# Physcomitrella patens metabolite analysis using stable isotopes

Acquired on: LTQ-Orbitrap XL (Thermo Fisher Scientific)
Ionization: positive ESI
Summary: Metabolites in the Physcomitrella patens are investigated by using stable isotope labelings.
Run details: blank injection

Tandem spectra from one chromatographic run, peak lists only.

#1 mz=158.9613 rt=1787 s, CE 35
strong (>30%): 97.0015
medium (5-30%): 115.1100 117.1196 118.1284 129.0629
weak (<5%): 101.1099 107.1483 112.9519 131.0618 138.1087 141.1636

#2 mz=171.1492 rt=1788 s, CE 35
strong (>30%): 130.0810 153.1353
medium (5-30%): 101.0324 111.1338 112.9513 113.9869 128.9924 142.9368 149.8155
weak (<5%): 80.0518 91.9175 123.0777 138.1384 142.1376 154.0479

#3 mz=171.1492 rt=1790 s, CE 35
strong (>30%): 130.1526 153.1639
medium (5-30%): 97.1193 101.1006 108.9359 115.0121 125.0953 129.1630 135.1188 143.1304 156.1206 162.1333
weak (<5%): 86.0161 107.1483 113.1273 127.1389 133.0630 136.1786 139.0059 144.1888 148.1148 154.1667 154.9543 157.9191 159.1972

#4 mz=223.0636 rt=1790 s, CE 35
strong (>30%): 207.0868
medium (5-30%): 209.0793
weak (<5%): 193.1542 205.1919

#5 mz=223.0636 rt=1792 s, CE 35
strong (>30%): 207.0870
medium (5-30%): 209.0742
weak (<5%): 193.1274 205.2378

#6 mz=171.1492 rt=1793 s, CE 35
strong (>30%): 130.1474 153.1742
medium (5-30%): 129.1099 135.1272 142.8476 150.1829
weak (<5%): 87.0531 114.9978 126.0961 141.0839 148.1321 155.0990

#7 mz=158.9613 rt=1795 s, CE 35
strong (>30%): 97.0480
medium (5-30%): 114.9489 117.0734 118.0110 128.9980
weak (<5%): 100.9942 107.1021 113.1244 138.1212

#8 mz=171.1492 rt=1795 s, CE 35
strong (>30%): 130.1149 150.1965
medium (5-30%): 109.1202 114.0033 125.1022 125.9833 127.0375 142.0506 143.0052 148.0844 159.0832
weak (<5%): 69.1023 85.0189 86.0612 89.9841 139.1847 156.1056 164.9218

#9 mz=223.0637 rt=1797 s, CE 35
strong (>30%): 207.0718
medium (5-30%): 209.0151
weak (<5%): 205.2537 213.8831

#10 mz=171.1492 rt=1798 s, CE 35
strong (>30%): 130.0957 153.1823
medium (5-30%): 95.0133 101.0661 111.1523 125.1571 135.1304 143.0958
weak (<5%): 81.0192 93.1311 97.1323 107.1404 114.1247 115.0428 139.0908 154.1113

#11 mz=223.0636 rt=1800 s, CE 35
strong (>30%): 207.0832
medium (5-30%): 209.1253
weak (<5%): 205.1353

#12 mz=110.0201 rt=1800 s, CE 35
strong (>30%): 89.7755
medium (5-30%): 98.4130
weak (<5%): 87.6219

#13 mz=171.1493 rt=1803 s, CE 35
strong (>30%): 130.1192
medium (5-30%): 99.0442 109.1146 111.0535 126.1226 141.0554 143.1484 150.0495
weak (<5%): 89.9391 107.0977 109.8956 144.1057 148.1022

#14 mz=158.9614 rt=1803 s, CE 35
strong (>30%): 96.9872
medium (5-30%): 115.0453 117.0040 118.0120 129.0677
weak (<5%): 101.0979 107.0526

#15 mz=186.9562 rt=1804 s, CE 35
strong (>30%): 145.9436
medium (5-30%): 97.1069 115.0712 125.0017 128.9920 142.9577 163.9964
weak (<5%): 88.0665 116.0878 126.0094 135.9654 138.1712 142.0044 144.0607 146.9970 168.1270 169.1194

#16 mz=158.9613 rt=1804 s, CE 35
strong (>30%): 97.0707
medium (5-30%): 114.9768 118.0796 128.9505
weak (<5%): 100.9591 107.0464 113.0789 138.0524 141.1273

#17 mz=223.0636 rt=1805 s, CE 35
strong (>30%): 207.0954
medium (5-30%): 209.0474

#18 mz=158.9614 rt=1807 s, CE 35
strong (>30%): 97.0484
medium (5-30%): 115.0168 117.0333 118.0215 129.1310
weak (<5%): 101.0575 107.0712 113.0314 138.0093

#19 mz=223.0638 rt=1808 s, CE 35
strong (>30%): 207.0755
medium (5-30%): 209.0126
weak (<5%): 192.9569 195.1224 205.1825

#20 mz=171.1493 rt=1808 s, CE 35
strong (>30%): 130.1337 149.9744 153.1978
medium (5-30%): 111.0611 125.1645 129.0827 134.9164 156.1176
weak (<5%): 68.9944 71.0491 127.1173 156.9971

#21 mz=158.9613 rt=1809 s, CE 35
strong (>30%): 97.0241
medium (5-30%): 115.0440 117.0095 118.0455 128.9650
weak (<5%): 101.0771 138.0331

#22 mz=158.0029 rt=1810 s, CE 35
strong (>30%): 117.1119
medium (5-30%): 107.0718
weak (<5%): 114.0754

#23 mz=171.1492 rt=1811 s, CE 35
strong (>30%): 129.9897 150.0535
medium (5-30%): 112.9772 115.0170 125.0507 127.1381 129.0041 151.0479 161.9326
weak (<5%): 83.0943 84.9540 101.0258 112.0642 114.1418 131.1409 139.9572 141.9729 162.8709

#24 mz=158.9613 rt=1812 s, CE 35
strong (>30%): 97.0235
medium (5-30%): 115.1272 117.0672 118.0867 129.0241
weak (<5%): 107.1305 138.1683

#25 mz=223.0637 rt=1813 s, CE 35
strong (>30%): 207.0470
medium (5-30%): 209.0409
weak (<5%): 193.1704 205.1117

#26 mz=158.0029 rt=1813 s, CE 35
strong (>30%): 117.0174
medium (5-30%): 107.0689
weak (<5%): 114.0590

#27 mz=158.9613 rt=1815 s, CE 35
strong (>30%): 97.0304
medium (5-30%): 115.1065 117.0906 118.0945 128.9838
weak (<5%): 100.9247 107.1000 138.0390

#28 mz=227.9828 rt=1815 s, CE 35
strong (>30%): 186.9522
weak (<5%): 175.1445 193.1282 199.2498 200.1425 209.1322 210.1317 211.2077

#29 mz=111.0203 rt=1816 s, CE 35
strong (>30%): 89.9932 98.8684
weak (<5%): 96.9699

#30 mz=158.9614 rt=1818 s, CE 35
strong (>30%): 97.0382
medium (5-30%): 115.0275 117.0856 118.0357 128.9955
weak (<5%): 101.0495 137.9654

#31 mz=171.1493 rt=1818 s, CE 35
strong (>30%): 130.1025 150.0575 153.1643
medium (5-30%): 93.1143 112.0310 113.0870 127.1575 128.1064 143.0391 156.1576
weak (<5%): 86.8871 89.9523 97.0892 159.0908

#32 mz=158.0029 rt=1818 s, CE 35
strong (>30%): 117.0005
medium (5-30%): 107.1113
weak (<5%): 102.2640 114.1649 140.2121

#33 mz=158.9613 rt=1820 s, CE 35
strong (>30%): 97.0205
medium (5-30%): 115.0377 117.0055 118.0050 129.0527
weak (<5%): 101.0078 107.0588 138.0214

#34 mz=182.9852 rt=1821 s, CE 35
strong (>30%): 142.0411
medium (5-30%): 139.0869
weak (<5%): 155.1328 159.8072 165.2050

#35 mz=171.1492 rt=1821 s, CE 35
strong (>30%): 130.1702 150.1088 153.1732
medium (5-30%): 113.1143 127.0958 140.9834 143.1713
weak (<5%): 90.0417 99.0910 114.9614 149.0968 156.8433 158.9852

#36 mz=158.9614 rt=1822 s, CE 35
strong (>30%): 97.0435
medium (5-30%): 115.0248 117.0987 118.0292 129.0101
weak (<5%): 101.0240 107.1101 138.0414

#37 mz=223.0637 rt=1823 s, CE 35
strong (>30%): 207.0633
medium (5-30%): 208.9489
weak (<5%): 193.0311 205.1750

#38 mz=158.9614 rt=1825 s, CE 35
strong (>30%): 97.0380
medium (5-30%): 114.9830 117.0183 118.0573 129.0017
weak (<5%): 101.0812 107.0944 138.0053

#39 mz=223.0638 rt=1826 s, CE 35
strong (>30%): 207.0564
medium (5-30%): 209.0558
weak (<5%): 193.0558 205.0308

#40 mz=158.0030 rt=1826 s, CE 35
strong (>30%): 117.0190
medium (5-30%): 107.0310
weak (<5%): 140.1503

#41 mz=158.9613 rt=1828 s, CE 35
strong (>30%): 97.0431
medium (5-30%): 114.9980 117.0392 118.0786 128.9750
weak (<5%): 100.9570 107.0255 138.0428

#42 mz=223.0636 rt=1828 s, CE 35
strong (>30%): 207.0820
medium (5-30%): 209.0349
weak (<5%): 205.1962

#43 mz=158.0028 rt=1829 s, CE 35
strong (>30%): 117.0398
medium (5-30%): 107.0507
weak (<5%): 114.1046

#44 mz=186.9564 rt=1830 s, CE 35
strong (>30%): 145.9569
medium (5-30%): 97.0584 114.9853 125.0060 128.9615 143.0009 163.8942
weak (<5%): 116.0591 126.1427 136.0446 138.0364 142.1194 144.0030 147.0604 165.1569 169.1836

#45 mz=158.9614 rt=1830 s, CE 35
strong (>30%): 97.0354
medium (5-30%): 114.9509 117.0760 118.0734 128.9547
weak (<5%): 101.0688 107.0412 138.1200

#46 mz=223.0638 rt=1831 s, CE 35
strong (>30%): 207.0836
medium (5-30%): 208.9995
weak (<5%): 193.0242 205.1511

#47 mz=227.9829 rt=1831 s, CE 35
strong (>30%): 186.9452
weak (<5%): 193.1555 207.1632 209.1509 210.2170 211.1257

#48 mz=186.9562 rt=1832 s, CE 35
strong (>30%): 145.9768
medium (5-30%): 97.0239 115.0099 125.0742 129.0002 143.0130 163.8688
weak (<5%): 98.0344 116.0317 126.0529 135.9730 142.0246 144.1240 147.0380 169.1974

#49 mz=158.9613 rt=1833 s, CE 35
strong (>30%): 97.0628
medium (5-30%): 114.9920 116.9952 117.9664 129.0220
weak (<5%): 101.1243 107.0861 138.0847

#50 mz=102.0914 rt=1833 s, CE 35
strong (>30%): 60.1739 81.6775 90.4287
medium (5-30%): 74.1544 85.1470
weak (<5%): 61.3026 84.2262

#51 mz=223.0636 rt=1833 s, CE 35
strong (>30%): 207.0792
medium (5-30%): 209.0152
weak (<5%): 205.1679
